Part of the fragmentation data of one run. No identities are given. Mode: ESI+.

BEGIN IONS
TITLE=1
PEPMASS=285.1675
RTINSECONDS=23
202.9651 100
155.0284 59
120.9641 45
134.9999 44
203.0616 43
229.1003 42
142.0845 18
203.0278 14
104.9908 10
173.0375 10
201.1209 9
59.0612 8
181.0083 7
225.0695 7
225.0305 7
267.1897 7
165.0069 6
203.0996 6
END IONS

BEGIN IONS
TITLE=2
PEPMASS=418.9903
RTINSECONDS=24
268.9969 100
186.9945 94
418.9865 90
254.9822 82
104.9913 44
172.9800 23
336.9853 6
90.9774 6
350.9999 6
255.0515 4
337.1406 4
140.1026 3
173.0816 3
141.1045 3
358.9614 2
255.0321 2
337.0607 2
337.1734 2
END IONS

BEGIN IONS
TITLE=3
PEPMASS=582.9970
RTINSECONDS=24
582.9929 100
268.9973 81
433.0040 41
500.9873 33
418.9890 32
186.9935 31
254.9816 20
523.0623 9
514.9962 9
104.9921 8
515.0173 6
292.9476 6
522.9552 5
515.0350 5
419.0617 5
350.9948 5
504.9501 4
440.9763 4
END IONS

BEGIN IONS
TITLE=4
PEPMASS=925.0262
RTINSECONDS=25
925.0213 100
761.0154 40
515.0107 35
597.0065 20
268.9956 17
843.0116 15
432.9959 14
679.0106 11
855.9309 9
846.9417 8
433.0206 8
865.0372 6
846.9782 5
864.9915 4
864.9438 3
804.9497 3
802.9686 3
768.9381 3
END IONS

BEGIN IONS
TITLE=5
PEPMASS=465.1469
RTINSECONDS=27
301.1411 100
465.1485 19
186.9946 17
104.9924 6
302.1435 1
END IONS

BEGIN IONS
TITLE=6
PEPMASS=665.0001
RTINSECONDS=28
409.1620 100
500.9977 19
279.0915 15
604.9368 13
500.9709 13
269.0029 12
433.0078 11
522.9794 11
605.1889 10
435.1436 10
522.9128 10
410.1795 7
279.1623 7
410.1618 7
279.1347 7
396.9843 6
542.9181 6
514.9709 6
END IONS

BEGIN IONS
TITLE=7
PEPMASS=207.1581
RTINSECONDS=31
207.1581 100
73.0651 66
131.1042 28
59.0544 15
147.1114 11
119.0843 8
105.0682 7
165.9604 6
57.0366 5
89.0583 4
59.0476 4
133.1034 3
END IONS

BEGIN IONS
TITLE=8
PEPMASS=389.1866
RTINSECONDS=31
389.1887 100
105.0702 36
106.0736 24
372.2279 7
121.0636 6
107.0771 5
268.1268 5
263.0187 4
345.0270 3
259.1819 3
269.1365 3
122.0687 3
123.0749 3
302.9693 3
129.0562 3
372.3284 2
372.3143 2
147.0635 2
END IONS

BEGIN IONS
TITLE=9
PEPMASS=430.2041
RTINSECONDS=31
413.1785 100
430.2099 43
105.0702 20
121.0640 6
88.1136 2
293.1211 2
259.1740 2
155.0551 2
395.2337 1
77.0427 1
119.0481 1
384.3405 1
311.3021 1
END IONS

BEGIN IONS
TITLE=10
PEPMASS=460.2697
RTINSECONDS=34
460.2696 100
415.2130 20
74.0971 14
119.0848 13
135.0797 4
281.1381 3
387.1767 2
295.1155 1
443.2049 1
107.0861 1
END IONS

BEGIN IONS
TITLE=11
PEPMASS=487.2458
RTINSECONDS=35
100.1128 100
101.1087 88
101.0705 35
388.1801 18
59.0619 14
388.2003 6
409.1613 6
83.0863 5
268.1224 5
105.0700 4
END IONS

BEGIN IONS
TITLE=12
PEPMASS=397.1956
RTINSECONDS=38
119.0853 100
256.9734 33
149.0272 27
336.8647 19
205.0800 15
327.9588 9
362.0215 5
338.9572 5
END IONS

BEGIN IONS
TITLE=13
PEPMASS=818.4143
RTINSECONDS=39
415.2108 100
432.2372 61
818.4081 43
387.1793 27
404.2047 19
119.0848 10
281.1377 4
135.0791 2
267.1214 2
397.2018 2
105.0700 1
295.1169 1
END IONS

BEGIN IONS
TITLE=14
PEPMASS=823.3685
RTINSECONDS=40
437.1923 100
823.3655 40
409.1609 27
END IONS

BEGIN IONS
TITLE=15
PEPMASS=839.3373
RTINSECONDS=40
453.1626 100
425.1355 23
839.3467 23
END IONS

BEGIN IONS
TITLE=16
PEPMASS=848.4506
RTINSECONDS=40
416.2114 100
848.4504 85
415.2117 61
417.2163 57
433.2400 48
432.2381 35
434.2426 33
119.0852 9
281.1371 6
120.0883 4
282.1423 4
135.0813 3
437.1942 2
296.1173 1
398.2042 1
295.1185 1
399.1982 1
397.1934 1
END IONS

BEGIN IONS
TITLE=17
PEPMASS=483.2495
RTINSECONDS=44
483.2490 100
415.2108 27
69.0457 25
119.0856 10
135.0793 3
281.1339 2
481.7052 1
129.0490 1
97.0757 1
END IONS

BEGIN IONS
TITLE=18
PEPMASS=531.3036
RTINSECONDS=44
531.3115 100
117.1030 34
471.1251 10
477.9907 4
408.9380 3
253.1536 3
119.0886 2
471.1770 2
453.1005 2
415.2167 2
58.0673 2
380.9633 1
59.0603 1
496.0057 1
116.1057 1
116.1482 1
514.2438 1
495.1441 1
END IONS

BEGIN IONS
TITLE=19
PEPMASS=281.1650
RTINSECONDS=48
151.0270 100
150.0259 81
149.0222 54
281.1656 30
207.0907 18
206.0886 9
123.0361 4
121.0289 4
122.0326 3
205.0818 3
135.0802 2
95.0397 1
194.9230 1
236.9300 1
END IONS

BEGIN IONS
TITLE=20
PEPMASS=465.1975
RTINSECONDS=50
465.1989 100
301.1386 58
59.0637 20
430.0985 11
186.2226 10
338.9976 9
186.9978 7
340.8621 7
187.2240 6
420.9526 4
420.9972 4
402.9477 4
432.0876 3
430.2463 3
340.2904 3
296.8853 3
405.2543 2
358.9060 2
END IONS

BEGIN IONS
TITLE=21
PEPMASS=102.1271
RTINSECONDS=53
60.0469 100
102.1272 45
60.0828 11
84.0814 1
58.0668 1
61.0837 1
74.0991 1
END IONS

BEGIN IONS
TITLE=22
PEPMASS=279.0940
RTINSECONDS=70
149.0229 100
205.0854 11
121.0282 4
279.0934 3
57.0721 2
201.0459 1
END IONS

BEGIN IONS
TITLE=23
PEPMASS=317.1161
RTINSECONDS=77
317.1148 100
256.9642 63
258.2534 8
128.9523 6
257.9633 5
256.2606 5
59.0625 4
274.9705 4
98.9752 4
216.9298 3
300.2650 3
298.9409 3
282.2472 3
102.0881 2
281.9393 2
256.2812 2
298.9592 2
299.0104 2
END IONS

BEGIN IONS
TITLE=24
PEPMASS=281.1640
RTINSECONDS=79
151.0275 100
150.0269 80
149.0231 56
281.1628 31
207.0909 26
206.0893 11
205.0835 5
121.0270 4
122.0316 4
123.0310 3
93.0316 2
65.0431 2
152.8082 1
127.0844 1
198.1605 1
END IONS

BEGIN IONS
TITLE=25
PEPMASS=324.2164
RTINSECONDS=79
324.2189 100
149.0224 53
279.1591 43
307.2310 21
261.9933 19
289.1691 11
104.9907 10
205.0636 7
263.9811 6
307.2586 5
279.1824 4
205.0884 4
159.1158 3
282.9703 2
251.0473 2
END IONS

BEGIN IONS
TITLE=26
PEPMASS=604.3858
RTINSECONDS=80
604.3901 100
263.1682 23
475.2309 12
177.1290 12
207.1016 11
327.2953 9
531.3032 6
587.3208 3
569.3444 3
441.3176 2
569.2972 2
219.1376 2
163.0758 2
587.2973 1
569.3225 1
551.2914 1
531.3247 1
185.0825 1
END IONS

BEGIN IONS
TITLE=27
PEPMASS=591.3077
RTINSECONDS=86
591.3104 100
574.4049 43
448.2583 7
59.0625 6
291.2352 5
292.2352 5
447.2572 4
133.0869 4
177.1107 3
428.3109 3
248.2028 3
247.2056 2
102.1272 2
165.0924 2
89.0595 2
589.5443 1
573.3719 1
318.2578 1
END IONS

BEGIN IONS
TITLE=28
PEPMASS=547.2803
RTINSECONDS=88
547.2819 100
59.0623 14
530.3719 13
404.2422 3
530.2626 3
292.2386 2
133.0858 1
119.0875 1
248.2107 1
484.9065 1
269.1281 1
105.0712 1
403.2297 1
301.1389 1
269.2161 1
209.1165 1
89.0616 1
165.0923 1
END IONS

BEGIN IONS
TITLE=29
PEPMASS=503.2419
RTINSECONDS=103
503.2431 100
119.0844 20
105.0705 13
383.1842 8
249.1125 7
486.3532 5
459.1630 5
301.1404 4
133.0619 3
369.1685 3
383.1571 3
420.9683 3
225.1957 3
440.9119 2
119.0480 2
293.1037 2
360.1981 2
442.9258 2
END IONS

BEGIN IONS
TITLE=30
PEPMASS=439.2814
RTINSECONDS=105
327.2891 100
421.2748 31
169.0249 16
422.3560 14
394.8986 9
290.9160 7
398.1032 7
376.8691 6
256.9727 5
312.9345 4
59.0617 4
288.9495 4
378.9590 4
378.1295 4
219.0584 4
394.9456 3
379.1408 3
421.2977 3
END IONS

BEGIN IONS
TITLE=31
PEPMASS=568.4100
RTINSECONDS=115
510.3553 100
568.4091 14
184.0727 13
492.3462 8
104.1070 2
END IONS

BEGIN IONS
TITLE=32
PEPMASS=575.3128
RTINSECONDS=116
575.3150 100
279.1591 15
280.1644 14
59.0632 8
149.0232 8
205.0863 7
206.0886 4
150.0262 3
532.3357 3
533.3319 2
451.2227 1
473.2657 1
452.2258 1
493.3436 1
297.1852 1
533.3594 1
517.2698 1
297.2441 1
END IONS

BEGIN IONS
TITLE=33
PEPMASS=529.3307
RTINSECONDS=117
529.3273 100
492.3434 13
104.1074 10
499.7855 4
492.2772 4
327.2957 2
445.2079 2
489.2331 2
162.9472 2
493.3392 1
327.2839 1
433.2847 1
86.0978 1
445.1880 1
184.0794 1
316.9475 1
493.3560 1
222.0216 1
END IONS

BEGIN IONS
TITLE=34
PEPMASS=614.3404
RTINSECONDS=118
532.3371 100
614.3349 94
473.2625 32
451.2183 21
554.3183 13
104.1068 4
327.2955 2
END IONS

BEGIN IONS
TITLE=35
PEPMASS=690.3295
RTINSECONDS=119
630.3064 100
527.2039 21
690.3314 12
532.3384 9
262.0812 4
473.2695 3
203.0084 2
514.2594 1
360.0486 1
END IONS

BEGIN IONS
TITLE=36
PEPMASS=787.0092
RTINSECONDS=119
532.3369 100
787.0063 22
473.2628 18
533.3406 9
474.2622 3
104.1067 2
END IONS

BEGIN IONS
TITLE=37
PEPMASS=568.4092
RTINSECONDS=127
510.3563 100
184.0730 14
492.3449 7
104.1072 3
END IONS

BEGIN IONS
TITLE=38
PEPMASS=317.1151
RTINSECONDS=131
317.1157 100
256.9616 43
216.9549 18
298.9777 6
298.9142 6
275.9873 6
282.2181 4
98.9762 4
88.1141 4
128.9545 3
272.9686 3
257.2584 3
59.0640 1
100.0430 1
END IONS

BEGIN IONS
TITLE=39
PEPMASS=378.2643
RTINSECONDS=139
100.1118 100
256.9657 9
279.0926 9
83.0883 8
279.1657 7
296.1957 6
99.0915 4
325.2119 4
343.2303 4
254.9164 3
216.9480 2
343.2643 2
262.0459 2
145.1288 2
255.9754 2
249.8903 2
231.0195 2
55.0563 2
END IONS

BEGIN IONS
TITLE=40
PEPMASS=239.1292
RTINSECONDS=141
163.0757 100
239.1302 66
105.0323 49
59.0509 11
77.0396 11
222.1512 10
223.1196 6
154.0868 6
197.1004 6
80.9455 5
95.0867 5
88.1097 5
137.1038 5
221.1519 5
180.9800 5
84.0825 5
121.1034 5
117.0894 5
END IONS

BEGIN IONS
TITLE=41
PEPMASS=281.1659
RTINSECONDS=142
151.0276 100
150.0260 82
149.0228 58
281.1648 27
207.0904 19
206.0911 8
205.0840 4
122.0319 4
121.0288 3
123.0315 2
END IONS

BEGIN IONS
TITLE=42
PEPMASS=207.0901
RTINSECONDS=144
165.9540 100
151.0311 92
64.9769 31
124.9373 26
120.0799 17
189.1618 11
END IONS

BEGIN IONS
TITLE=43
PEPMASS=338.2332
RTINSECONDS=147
59.0621 100
60.0829 17
60.0657 12
149.0213 5
279.0959 4
279.1575 4
280.0948 3
256.9666 2
59.0868 2
238.1649 2
205.0814 2
296.9484 2
321.2198 1
303.2239 1
279.1772 1
233.1481 1
98.9747 1
101.0591 1
END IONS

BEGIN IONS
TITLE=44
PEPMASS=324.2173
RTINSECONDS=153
324.2184 100
149.0222 32
279.1621 25
205.0866 13
307.1877 8
279.0950 6
289.1588 3
307.2532 3
262.9886 3
282.9679 3
307.2336 2
289.1785 2
263.0026 2
231.1526 2
88.1121 2
263.9939 2
238.9189 2
115.0773 2
END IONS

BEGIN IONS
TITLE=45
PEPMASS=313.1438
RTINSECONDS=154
149.0225 100
91.0546 81
313.1456 69
205.0842 28
239.0737 7
271.9395 6
59.0668 3
65.0393 3
269.0355 3
281.2484 2
121.0254 2
296.1655 2
245.2199 2
295.1951 2
226.9826 1
105.0340 1
263.2385 1
170.1196 1
END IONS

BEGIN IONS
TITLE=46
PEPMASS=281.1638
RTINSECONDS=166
151.0277 100
150.0261 86
149.0230 57
281.1657 29
207.0914 19
206.0895 9
121.0290 4
205.0860 4
123.0332 3
122.0320 2
57.0708 1
END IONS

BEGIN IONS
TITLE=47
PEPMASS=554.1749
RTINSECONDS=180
371.0998 100
355.0701 59
554.1769 29
223.0624 22
281.0505 17
266.9986 13
537.1484 10
297.0818 6
207.0312 5
519.1436 5
341.0193 3
445.1213 3
429.0850 2
503.1098 2
537.4398 2
73.0474 1
415.0367 1
315.0928 1
END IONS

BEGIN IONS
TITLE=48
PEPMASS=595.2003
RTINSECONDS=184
595.2029 100
317.1162 19
59.0619 19
301.1431 2
535.1301 2
488.9381 1
317.2092 1
444.9946 1
532.8936 1
470.8629 1
256.9665 1
535.1741 1
535.2198 1
532.9659 1
317.1846 1
END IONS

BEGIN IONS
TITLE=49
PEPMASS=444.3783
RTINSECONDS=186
444.3788 100
59.0624 26
427.3765 13
185.1169 8
301.1414 4
302.1432 3
409.2626 2
310.2165 2
329.2912 2
315.2526 2
427.2657 2
88.1126 1
102.1273 1
139.1089 1
364.3446 1
395.3459 1
386.3169 1
128.9551 1
END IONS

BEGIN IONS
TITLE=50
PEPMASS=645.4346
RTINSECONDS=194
301.1408 100
645.4353 21
367.2815 13
END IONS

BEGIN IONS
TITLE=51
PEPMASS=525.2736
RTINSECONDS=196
465.2478 100
525.2717 35
391.2137 18
213.0051 4
367.2774 3
405.2213 2
180.9787 1
END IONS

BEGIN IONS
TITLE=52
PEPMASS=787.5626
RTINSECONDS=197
787.5607 100
443.2675 80
727.5374 37
309.2095 13
653.5047 9
635.4933 7
383.2480 6
401.2570 4
475.2918 1
END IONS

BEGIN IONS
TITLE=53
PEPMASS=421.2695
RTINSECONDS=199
421.2723 100
169.0257 52
112.9996 12
143.1186 9
326.0396 6
338.9681 6
361.1506 5
309.2121 4
314.0016 3
143.1535 3
59.0623 3
257.0012 3
256.9600 3
231.0126 2
301.1404 2
298.0095 2
404.1458 2
198.9603 1
END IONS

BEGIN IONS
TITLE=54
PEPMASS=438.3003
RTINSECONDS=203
421.2709 100
169.0251 69
438.2989 28
112.9990 11
397.2914 5
378.1268 2
END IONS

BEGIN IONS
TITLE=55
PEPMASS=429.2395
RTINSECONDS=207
429.2400 100
59.0624 44
88.1125 1
322.9562 1
341.0288 1
366.9268 1
383.3305 1
385.0035 1
128.9518 1
END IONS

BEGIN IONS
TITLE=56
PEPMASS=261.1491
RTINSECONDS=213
98.9758 100
140.0002 55
201.0246 53
158.9952 42
99.9815 37
141.0052 33
160.0036 29
226.1433 20
159.0284 19
226.1807 17
160.0401 17
140.9624 13
200.0284 12
244.1877 10
219.0511 10
201.0598 9
200.0624 9
180.1157 9
END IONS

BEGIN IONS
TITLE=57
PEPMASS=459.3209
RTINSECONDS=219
301.1398 100
459.3214 75
69.0454 60
88.1138 18
442.3187 6
89.1173 5
424.3190 4
406.2480 4
149.0198 3
354.9141 3
354.9978 3
391.2707 3
59.0604 2
442.3554 2
391.2936 2
128.9534 2
334.8681 2
416.0209 2
END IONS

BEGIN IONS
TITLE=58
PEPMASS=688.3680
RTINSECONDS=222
688.3719 100
671.3431 61
551.2869 44
431.2268 26
549.2698 14
392.2892 14
393.2919 10
285.1689 8
511.2512 7
105.0695 6
391.2862 6
149.0231 5
280.1620 5
411.2010 4
279.1578 4
483.1876 3
395.2012 3
281.1632 3
END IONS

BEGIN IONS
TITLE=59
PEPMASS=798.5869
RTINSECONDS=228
391.2844 100
798.5889 17
149.0228 13
279.1590 8
167.0332 5
408.3099 4
261.1480 3
113.1322 2
END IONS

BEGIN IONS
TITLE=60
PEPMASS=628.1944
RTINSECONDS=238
371.1006 100
628.1934 86
355.0699 75
445.1204 25
223.0627 21
281.0507 15
429.0892 14
341.0173 14
266.9980 14
593.1610 8
297.0832 7
611.1672 6
207.0316 4
241.0725 3
389.1100 2
73.0476 2
END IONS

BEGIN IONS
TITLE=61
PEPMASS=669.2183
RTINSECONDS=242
669.2210 100
59.0618 14
413.2713 9
279.0956 8
482.8776 4
606.8333 3
474.9613 3
502.8866 3
607.1891 3
520.9432 2
606.8967 2
606.9608 2
301.1324 2
544.8511 2
128.9509 2
414.2790 1
278.1504 1
608.9723 1
END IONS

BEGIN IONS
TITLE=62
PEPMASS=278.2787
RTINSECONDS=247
149.0227 100
205.0852 16
121.0277 4
END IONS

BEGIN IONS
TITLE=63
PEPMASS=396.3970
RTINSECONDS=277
396.3925 100
59.0626 96
379.2487 4
118.0852 3
378.1353 3
118.1242 3
379.3053 3
149.0289 2
295.1870 2
361.2928 2
88.1142 2
351.3430 2
343.2674 2
313.9940 2
214.9543 1
378.2667 1
355.2193 1
254.8718 1
END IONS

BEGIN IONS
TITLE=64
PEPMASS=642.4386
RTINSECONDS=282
505.3533 100
642.4372 90
625.4108 72
385.2952 60
487.3443 37
239.2368 21
105.0707 7
367.2848 3
111.0455 2
129.0545 2
119.0862 1
625.4980 1
607.3915 1
END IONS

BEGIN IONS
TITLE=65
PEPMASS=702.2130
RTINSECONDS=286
702.2091 100
371.1013 39
355.0693 37
445.1196 28
429.0888 27
341.0177 15
667.1777 10
281.0508 10
223.0627 9
297.0824 6
266.9988 5
519.1421 2
315.0926 2
207.0307 2
685.1828 1
651.1472 1
503.1086 1
463.1286 1
END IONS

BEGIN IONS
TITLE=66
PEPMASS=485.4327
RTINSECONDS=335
485.4322 100
59.0626 28
467.4422 3
467.4659 2
301.1436 2
207.0942 1
384.3261 1
468.3550 1
265.2716 1
264.2687 1
266.2748 1
468.4528 1
END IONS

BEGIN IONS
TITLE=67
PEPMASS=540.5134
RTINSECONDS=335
540.5102 100
59.0625 18
523.3846 6
261.1104 5
523.5189 4
523.4825 4
372.9701 4
464.4363 3
147.0744 3
524.1312 2
478.8432 2
462.8246 2
454.2655 2
262.1085 2
374.8750 2
301.1436 2
505.5115 2
354.9034 2
END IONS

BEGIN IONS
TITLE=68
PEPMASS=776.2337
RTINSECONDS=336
776.2329 100
371.1014 33
355.0683 29
445.1172 20
429.0881 15
741.1940 14
503.1078 12
281.0492 11
341.0178 10
297.0820 4
519.1378 4
223.0628 4
267.0002 3
389.1129 2
415.0392 2
725.1553 1
221.0834 1
207.0307 1
END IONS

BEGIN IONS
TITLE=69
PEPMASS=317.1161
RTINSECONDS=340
317.1160 100
256.9652 18
128.9520 10
210.9927 4
300.2653 4
282.2419 3
102.0934 2
98.9750 2
258.2480 2
300.1503 2
298.9616 2
88.1140 2
254.9857 2
168.9468 1
299.2314 1
216.9464 1
59.0629 1
300.1721 1
END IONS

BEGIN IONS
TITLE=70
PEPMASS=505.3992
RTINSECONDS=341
505.3951 100
59.0622 11
392.2904 6
149.0245 5
115.0873 3
150.0264 3
226.9998 2
416.8477 2
227.1315 2
279.1724 1
445.2157 1
418.9409 1
301.1471 1
167.0332 1
174.1221 1
503.7250 1
470.3479 1
400.9742 1
END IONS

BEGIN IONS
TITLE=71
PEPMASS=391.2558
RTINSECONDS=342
149.0231 100
167.0337 14
279.1595 9
71.0867 3
113.1328 3
261.1488 3
57.0719 2
121.0283 2
END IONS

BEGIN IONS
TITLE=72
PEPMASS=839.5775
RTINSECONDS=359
579.5348 100
839.5778 22
822.5471 16
END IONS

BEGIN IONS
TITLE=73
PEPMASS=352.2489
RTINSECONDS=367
74.0974 100
352.2485 56
86.0975 4
279.0924 4
END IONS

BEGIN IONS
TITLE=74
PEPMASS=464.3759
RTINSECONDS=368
464.3727 100
74.0972 56
447.1198 25
343.0166 20
431.0890 14
447.3522 8
341.0229 6
417.3172 4
342.0179 4
301.1398 3
165.0402 3
435.3256 3
429.3679 2
149.0218 2
147.0661 2
431.1162 2
446.3803 2
429.1057 1
END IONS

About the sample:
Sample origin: Mus musculus
Material: lipid standards
Strain: C57BL/6
Run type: standard
Title: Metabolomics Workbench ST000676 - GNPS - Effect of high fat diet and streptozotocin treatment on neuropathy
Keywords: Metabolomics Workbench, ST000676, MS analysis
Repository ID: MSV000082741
